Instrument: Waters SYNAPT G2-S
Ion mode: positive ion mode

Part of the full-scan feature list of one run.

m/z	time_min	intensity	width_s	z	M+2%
616.293	4.04	2.1e3	13	-	-
721.510	4.04	1.9e3	18	-	-
1119.337	4.04	1.8e3	24	-	-
304.611	4.04	1.7e3	8	-	-
462.284	4.04	1.6e3	11	-	-
627.298	4.04	1.6e3	10	-	-
332.448	4.04	1.5e3	13	-	-
332.557	4.04	1.5e3	8	-	-
999.683	4.04	1.4e3	32	-	-
332.758	4.04	1.2e3	12	-	-
892.533	4.04	1.1e3	5	-	-
359.369	4.04	9.7e2	7	-	-
269.302	4.04	9.3e2	12	-	-
430.241	4.04	8.4e2	8	-	-
307.310	4.05	2.5e3	114	-	-
304.594	4.05	1.9e3	13	-	-
732.543	4.05	1.8e3	24	-	-
393.209	4.05	1.7e3	19	-	-
304.676	4.05	1.5e3	9	-	-
913.464	4.05	1.4e3	33	-	-
465.340	4.05	1.2e3	14	-	-
304.806	4.05	1.2e3	8	-	-
1001.518	4.05	1.0e3	20	-	-
599.269	4.05	9.4e2	9	-	-
510.293	4.08	2.2e3	16	-	-
304.522	4.08	1.4e3	12	-	-
925.619	4.08	1.4e3	29	-	-
585.347	4.08	1.4e3	8	-	-
529.243	4.08	1.3e3	15	-	-
302.284	4.08	1.1e3	10	-	-
371.325	4.08	1.1e3	9	-	-
1127.579	4.08	1.0e3	11	-	-
288.252	4.08	9.8e2	7	-	-
176.876	4.08	9.3e2	28	-	-
261.130	4.10	4.5e3	61	-	-
1013.661	4.10	2.6e3	21	-	-
332.593	4.10	2.5e3	8	-	-
332.306	4.10	2.3e3	83	-	-
304.655	4.10	1.9e3	17	-	-
304.429	4.10	1.9e3	12	-	-
